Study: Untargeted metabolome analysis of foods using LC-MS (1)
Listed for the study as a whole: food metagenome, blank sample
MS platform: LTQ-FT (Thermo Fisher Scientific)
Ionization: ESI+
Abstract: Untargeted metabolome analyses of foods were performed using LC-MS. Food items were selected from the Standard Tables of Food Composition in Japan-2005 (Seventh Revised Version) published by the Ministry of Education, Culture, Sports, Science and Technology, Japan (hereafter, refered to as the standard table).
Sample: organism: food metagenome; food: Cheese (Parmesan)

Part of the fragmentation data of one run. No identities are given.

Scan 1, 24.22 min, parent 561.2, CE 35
471.2 999
489.3 703
358.2 366
543.3 268
472.3 260
490.3 184
268.1 141
544.3 93
359.2 48
244.1 33

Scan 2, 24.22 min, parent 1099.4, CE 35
1062.8 999
1081.7 542
561.7 501

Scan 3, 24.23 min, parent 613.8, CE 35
367.3 999
577.2 723
500.1 628
448.3 619
595.4 544
596.2 511
496.3 391
379.5 331
381.3 259
516.3 199
435.5 173
567.8 131
342.5 130
550.4 123

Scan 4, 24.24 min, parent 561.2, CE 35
471.2 999
489.3 695
543.3 301
358.1 282
268.1 147
472.3 57

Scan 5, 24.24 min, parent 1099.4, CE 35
326.6 999

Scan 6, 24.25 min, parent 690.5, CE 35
525.4 999
673.6 865
626.8 671
524.4 459
604.3 366
473.5 306
502.4 305
479.0 278
633.7 239
399.2 219
381.6 213
529.2 209
627.6 200
464.1 196

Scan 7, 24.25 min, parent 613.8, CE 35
448.1 999
577.1 576
247.1 517
367.2 449
594.8 344
546.0 331
478.4 265
449.0 265
312.4 236
552.3 209
379.2 171
405.1 167
404.3 140
430.2 140

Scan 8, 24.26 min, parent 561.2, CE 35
471.3 999
489.3 713
358.2 310
543.2 281
268.2 145
334.3 37

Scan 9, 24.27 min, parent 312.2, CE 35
197.1 999
213.1 303
169.0 120

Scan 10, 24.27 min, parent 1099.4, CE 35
561.5 999
979.2 800
483.9 561
1000.6 359
1005.7 345
489.2 302
793.3 227
1090.1 142

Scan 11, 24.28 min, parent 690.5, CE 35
524.3 999
633.6 694
660.2 410
569.4 370
544.9 362
672.6 362
453.6 322
544.0 306
673.6 275
681.4 245
483.4 234
624.9 223
616.3 209
425.1 185

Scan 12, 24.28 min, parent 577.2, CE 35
505.2 999
487.3 910
374.2 353
559.1 332
517.2 52
411.0 37
350.2 32
486.6 31

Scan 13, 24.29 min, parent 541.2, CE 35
523.1 999
320.2 73
521.2 50
319.1 49
433.0 44
318.1 39
337.1 33
338.0 31
336.1 30

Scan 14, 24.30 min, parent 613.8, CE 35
342.5 999
594.7 828
449.1 772
367.4 648
531.0 539
386.3 477
482.5 437
485.3 400
448.1 295
387.7 216
542.2 209
570.0 177
496.2 166
291.9 162

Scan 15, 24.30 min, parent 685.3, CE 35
520.3 999
539.2 32

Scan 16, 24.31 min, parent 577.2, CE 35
505.2 999
487.2 975
374.2 433
559.3 414
412.2 75
517.2 54
368.4 48
541.4 35
554.5 33

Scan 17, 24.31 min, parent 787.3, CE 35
561.3 999
432.1 212
622.4 115
748.8 85
537.2 76

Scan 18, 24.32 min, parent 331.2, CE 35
166.0 999
313.3 80
259.2 45
321.8 38
172.9 35
269.1 32
319.6 32
246.1 32
120.1 30

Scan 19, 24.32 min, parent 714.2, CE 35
549.1 999
696.3 37
515.6 36

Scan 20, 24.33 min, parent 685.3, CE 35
520.3 999

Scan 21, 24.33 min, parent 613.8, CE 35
448.2 999
595.4 910
449.2 674
353.4 334
484.3 333
387.0 331
259.9 330
550.6 298
596.2 243
496.1 206
429.1 204
446.3 189
480.5 185
440.7 180

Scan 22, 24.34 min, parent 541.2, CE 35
523.0 999
521.3 76
320.2 57
319.2 56
433.2 49
318.1 47
338.1 30

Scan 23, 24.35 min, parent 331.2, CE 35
166.0 999
312.7 90
267.0 85
246.3 83
313.6 75
120.0 61

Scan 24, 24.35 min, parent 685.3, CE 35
520.3 999

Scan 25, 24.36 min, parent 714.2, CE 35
549.1 999
696.1 40
548.2 33

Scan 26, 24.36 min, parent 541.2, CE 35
523.1 999
522.3 143
320.2 78
338.0 64
319.2 61
521.2 55
318.2 54
433.1 52
395.1 41
204.3 33

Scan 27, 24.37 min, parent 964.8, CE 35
863.2 999
863.9 986
626.2 783
841.0 538
799.0 487
886.3 306
714.1 264
365.1 198
718.2 192

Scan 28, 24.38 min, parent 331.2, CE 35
166.0 999
313.1 60
312.3 55
246.2 53
241.1 47
314.4 36
267.2 32

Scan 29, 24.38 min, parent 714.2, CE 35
549.1 999
548.4 93

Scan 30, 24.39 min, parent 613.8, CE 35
448.1 999
306.1 357
596.5 313
577.5 254
569.6 232
362.3 221
523.4 201
447.1 190
533.6 186
446.3 170
501.3 169
449.0 162
335.3 159
226.1 158

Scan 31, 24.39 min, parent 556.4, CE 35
391.0 999
473.2 145
539.5 134
512.9 93
329.2 80
409.4 64
466.4 58
263.3 42
511.5 41
544.3 37
382.8 34
310.2 31

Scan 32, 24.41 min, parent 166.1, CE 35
119.9 999
149.0 97

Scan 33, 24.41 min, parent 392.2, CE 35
227.1 999
166.0 576
120.0 69

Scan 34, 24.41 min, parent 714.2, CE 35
550.2 999
549.1 743
648.8 211
437.8 118
706.2 70
529.4 39
402.8 33

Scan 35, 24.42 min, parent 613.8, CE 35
448.2 999
576.9 816
352.3 718
497.0 592
404.8 583
471.7 461
552.2 441
482.3 437
449.0 430
595.1 414
440.6 404
312.1 330
581.7 295
525.5 288

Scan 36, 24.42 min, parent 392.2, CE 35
228.1 999
227.0 769
166.0 672
167.0 653
120.1 71
121.1 70
375.2 54
261.2 47
210.2 37
209.1 37

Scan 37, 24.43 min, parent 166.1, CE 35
120.0 999
148.9 93

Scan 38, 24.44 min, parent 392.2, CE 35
227.1 999
166.0 528
120.0 80
209.2 36

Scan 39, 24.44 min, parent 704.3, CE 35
538.9 999
686.3 776
606.4 719
593.6 672
555.1 492
431.3 477
501.1 468
575.4 451
605.5 369
588.6 350
602.5 333
694.6 278
560.7 267
429.5 265

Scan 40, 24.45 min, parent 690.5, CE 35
673.4 999
525.4 759
544.2 219
641.3 211
524.6 205
634.0 202
454.5 147
593.6 146
670.2 143
413.2 137
672.5 134
654.3 104
446.3 97
519.3 84

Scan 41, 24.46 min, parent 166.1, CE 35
120.0 999
148.9 102

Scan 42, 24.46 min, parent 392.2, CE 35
227.1 999
166.0 549
120.0 68

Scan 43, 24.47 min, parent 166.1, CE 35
121.0 999
120.0 155
149.9 89

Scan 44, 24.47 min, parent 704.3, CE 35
539.2 999
584.8 737
593.6 714
584.2 638
541.5 627
686.1 596
575.5 507
555.5 461
547.0 367
621.0 354
576.1 353
471.3 352
695.1 341
538.3 336

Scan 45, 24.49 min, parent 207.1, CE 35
145.1 999
200.4 728
151.1 658
189.0 621
161.1 509
89.0 289
132.9 258
178.8 245
100.8 197
123.0 175
163.1 108
164.0 69

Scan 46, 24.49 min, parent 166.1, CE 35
121.0 999
120.0 133
150.0 99

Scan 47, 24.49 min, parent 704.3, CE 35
584.8 999
575.4 642
606.5 589
508.1 573
388.1 568
519.5 494
555.0 446
480.0 362
228.1 306
686.6 303
588.6 297
431.0 281
605.4 232
542.3 230

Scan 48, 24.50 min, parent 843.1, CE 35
677.1 999
693.8 651
615.3 446
464.9 406
421.9 309
823.9 286
594.4 257
680.3 251
780.2 234
762.4 234
760.1 208
737.5 189
526.1 183
430.2 178

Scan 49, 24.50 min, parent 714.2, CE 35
549.0 999
550.1 831
551.5 159
475.5 44
256.5 40

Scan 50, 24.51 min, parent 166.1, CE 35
121.0 999
119.9 126
149.9 105

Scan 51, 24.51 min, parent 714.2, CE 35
550.1 999
549.2 477
532.4 64

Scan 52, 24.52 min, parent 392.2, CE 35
228.1 999
227.0 779
166.0 586
167.0 346
120.0 60
375.2 56

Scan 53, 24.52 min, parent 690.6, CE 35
607.6 999
671.8 594
525.7 385
656.1 333
555.0 238
524.2 199
674.5 183
626.9 130
503.3 105
385.6 88
575.1 76
465.1 53

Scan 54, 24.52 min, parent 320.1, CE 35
274.2 999
302.1 670
156.0 488
110.0 79

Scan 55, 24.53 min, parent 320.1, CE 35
274.1 999
302.2 777
156.1 474
110.0 84

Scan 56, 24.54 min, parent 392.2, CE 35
228.2 999
227.1 787
166.0 483
167.0 438
119.8 54
120.9 44
210.0 37
280.2 31

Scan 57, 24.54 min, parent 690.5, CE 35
369.3 999
525.3 468
673.4 389
624.2 379
593.7 251
524.6 188
579.2 151

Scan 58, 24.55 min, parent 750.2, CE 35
668.1 999
585.1 388
602.2 357
524.0 323
513.1 308
706.5 299
659.9 284
571.2 278
739.5 267
428.5 231
495.1 226
714.5 169
567.0 156
559.6 129

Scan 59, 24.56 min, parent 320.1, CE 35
274.1 999
302.1 793
156.1 465
110.0 79

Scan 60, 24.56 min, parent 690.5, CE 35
599.8 999
379.4 543
607.5 383
667.6 234
626.8 225
536.0 209
525.2 189
394.8 160
320.0 159
627.6 110
